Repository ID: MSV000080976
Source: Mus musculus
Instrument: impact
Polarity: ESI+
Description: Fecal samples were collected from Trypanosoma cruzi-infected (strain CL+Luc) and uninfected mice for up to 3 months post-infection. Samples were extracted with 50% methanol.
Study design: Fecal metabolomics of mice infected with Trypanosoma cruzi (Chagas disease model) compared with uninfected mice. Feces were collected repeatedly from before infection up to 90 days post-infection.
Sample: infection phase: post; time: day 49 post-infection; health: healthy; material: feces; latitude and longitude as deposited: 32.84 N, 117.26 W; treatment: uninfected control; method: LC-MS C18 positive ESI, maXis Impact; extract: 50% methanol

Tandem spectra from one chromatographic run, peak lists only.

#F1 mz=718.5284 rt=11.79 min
117.0950:25 351.2318:25 380.2530:32 389.2560:22 409.2705:65 409.7730:30 438.2921:66 438.7941:32 447.2978:35 467.3151:49 496.3358:46 505.3374:21 525.3557:41 554.3712:21 714.7349:25 714.9836:100 715.2351:64 715.4857:27

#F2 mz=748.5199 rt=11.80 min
725.5036:96 725.6974:3 725.8387:100 726.1711:62 726.5080:35 726.8378:15 727.1694:5 746.1664:4

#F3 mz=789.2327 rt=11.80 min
191.1344:20 438.2954:34 475.3062:23 505.3420:20 525.3552:28 562.3705:31 620.4369:19 725.5096:69 725.8367:100 726.1402:21 740.1805:71 740.5187:55 740.8477:60 741.1693:20 786.2939:19 787.0435:21 787.2937:26

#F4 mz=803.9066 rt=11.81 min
226.9554:80 725.4947:88 725.8358:59 726.1782:100 726.8421:27 740.1808:42 740.5165:29 740.8488:25 774.5399:39 774.8817:31 789.8702:25

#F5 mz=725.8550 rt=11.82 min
117.0957:58 380.2501:48 389.2564:59 409.2718:85 438.2917:98 438.7950:58 447.2976:83 467.3145:100 467.8177:52 496.3334:96 496.8372:54 505.3378:67 525.3582:68 554.3762:61 563.3802:64 583.3990:55 621.4208:49 679.4635:70

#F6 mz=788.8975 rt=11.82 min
117.0977:19 366.2328:27 409.7825:24 417.2675:29 431.2922:21 446.2869:27 475.3063:25 489.8346:21 496.3395:19 504.3444:23 533.3543:24 725.5022:91 725.8329:100 726.1724:56 740.1794:52 740.5078:23 740.8496:29 741.1700:22

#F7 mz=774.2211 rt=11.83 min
99.0828:13 115.0788:11 175.1343:10 226.9563:11 409.2670:13 438.2880:14 453.3051:12 467.3163:11 511.3325:17 725.5125:73 725.8372:100 726.1698:73 726.5034:28 726.8425:18 727.1586:10 754.8622:12 771.2411:11 772.5217:11

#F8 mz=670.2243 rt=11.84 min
655.9373:5 656.1947:4 656.4465:6 666.7137:6 666.9511:57 667.2017:100 667.4525:79 667.7042:40 667.9550:21 668.1985:10

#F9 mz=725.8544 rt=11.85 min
380.2495:48 389.2568:44 409.2704:100 438.2928:96 438.7974:55 447.2971:77 467.3135:95 467.8177:47 496.3351:73 505.3394:57 525.3563:66 563.3799:43 621.4231:51 679.4643:59

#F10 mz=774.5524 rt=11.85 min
117.0956:12 226.9565:11 438.2912:10 453.8066:12 482.8192:10 511.3496:11 540.3602:12 569.3779:10 583.3995:9 656.4502:13 714.7374:9 725.5028:88 725.8413:100 726.1722:66 726.5134:28 726.8481:8 771.2222:9 773.0239:9

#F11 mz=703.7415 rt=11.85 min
157.1282:40 226.9572:94 689.2020:47 689.4724:60 699.9789:45 700.2147:55 700.4827:100 700.7196:92 700.9786:48 701.2208:39 701.4821:74 701.9783:39 702.1586:45

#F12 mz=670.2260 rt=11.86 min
226.9568:6 655.9344:6 656.1952:5 656.4512:6 666.7118:11 666.9518:65 667.0632:4 667.2008:100 667.4529:90 667.7019:50 667.9541:32 668.2052:13 668.4574:3

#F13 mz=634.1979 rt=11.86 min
158.9691:35 226.9590:100 630.9316:57 631.4476:34 632.4419:28

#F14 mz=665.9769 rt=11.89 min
90.9823:32 158.9677:33 226.9562:74 244.1722:37 409.2802:47 467.3143:35 468.3175:32 489.3186:31 496.3339:33 526.3518:31 583.4183:32 645.4379:65 645.6972:30 645.9255:32 663.1537:38 663.4355:100 664.4367:37

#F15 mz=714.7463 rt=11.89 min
313.2017:35 351.2302:43 380.2536:50 389.2564:56 409.2690:100 409.7722:38 438.2933:70 447.2923:53 467.3115:91 467.8159:52 496.3333:76 496.8354:49 505.3328:33 525.3533:43 554.3746:35 583.4033:36 583.9014:32 661.4569:34

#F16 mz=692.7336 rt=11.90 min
99.0869:34 117.0982:34 519.3331:32 584.3802:30 606.3955:32 656.1994:44 656.4506:33 677.2270:40 677.9475:34 678.4547:48 688.9716:65 689.2052:100 689.4677:87 689.7025:35 689.9658:51

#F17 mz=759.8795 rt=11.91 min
118.0917:18 132.1076:28 157.1060:18 216.9256:20 226.9563:39 431.2786:28 467.3096:20 496.3287:21 525.3616:19 612.4241:24 714.4821:17 714.9737:21 725.5060:21 740.1738:71 740.5087:100 740.8474:86 741.1818:32 757.5447:19

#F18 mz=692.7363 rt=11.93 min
226.9555:55 432.2770:40 598.3893:37 656.1961:38 689.2221:66 689.4710:100 689.7164:77 690.4846:45

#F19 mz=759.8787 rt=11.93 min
86.1017:24 157.1279:26 216.9288:18 226.9543:31 380.2448:26 431.2900:25 438.2916:18 467.3126:24 496.3353:30 583.4047:17 679.4581:18 714.7264:18 737.5048:30 740.1761:100 740.2545:23 740.5140:48 740.8517:40 741.1906:21

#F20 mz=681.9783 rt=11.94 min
90.9832:26 645.1900:19 666.9486:17 667.2083:30 667.4568:23 670.4682:18 678.2096:33 678.4575:100 678.7092:54 678.9600:17 679.3766:18 679.4579:41

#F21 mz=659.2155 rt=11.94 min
644.9385:5 645.1874:5 645.4287:4 655.9446:53 656.1956:100 656.4461:75 656.6966:51 656.9463:18 657.1943:10 657.4451:5

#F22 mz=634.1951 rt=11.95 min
90.9818:29 158.9699:35 163.0045:28 170.0339:23 176.0681:25 226.9554:100 438.3012:20 453.2920:23 497.3416:21 621.4273:23 630.6789:21

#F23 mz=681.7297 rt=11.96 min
226.9570:20 461.2921:15 667.2014:43 677.9662:21 678.2077:100 678.4523:51 678.7137:40 678.9633:30 679.4139:16 679.4653:46

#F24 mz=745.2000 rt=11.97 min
117.0944:4 447.2970:4 467.3083:4 612.4156:4 703.7261:4 725.3976:4 725.5022:85 725.7444:6 725.8357:100 725.9829:4 726.1727:75 726.5132:22 726.8354:12 741.1816:4 741.5214:4 743.0077:5 743.2603:7 743.5135:4

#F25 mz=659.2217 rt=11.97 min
226.9568:4 644.9319:6 645.1876:8 645.4419:5 655.9434:47 656.1950:100 656.4438:67 656.6951:46 656.9492:20 657.1934:4 657.4501:5

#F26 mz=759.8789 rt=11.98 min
375.2362:39 389.2558:77 402.2638:38 438.2916:58 447.3013:55 460.3080:39 467.3177:67 489.3190:40 491.3264:37 496.3314:42 679.4604:54 737.4999:55 740.1708:56 740.5101:100 744.8445:40 756.5084:40 758.0289:45 758.2709:38

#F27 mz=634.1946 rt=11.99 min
90.9803:28 158.9676:56 226.9564:100 438.2906:27 490.3255:25 518.3602:25 525.3517:30 631.4413:26 632.4431:38

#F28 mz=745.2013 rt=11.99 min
380.2519:5 409.2706:9 467.8164:6 496.3394:7 505.3405:4 525.8605:6 621.4277:4 679.4669:5 725.5047:81 725.7376:6 725.8369:100 726.1727:60 726.5070:27 726.8362:8 741.5204:12 743.0023:6 743.2520:10 743.4995:7

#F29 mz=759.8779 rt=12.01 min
99.0850:55 226.9551:77 389.2570:52 402.2642:89 409.2692:100 409.7724:54 438.2951:70 438.8081:68 460.3074:82 467.3113:69 467.8178:74 489.8318:62 496.3345:57 518.3478:74 547.3680:90 554.3833:71 723.4847:53 740.1763:51

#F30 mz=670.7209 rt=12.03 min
655.9446:25 656.1955:35 656.4438:19 667.2063:93 667.4526:100 667.7034:77 667.9576:39
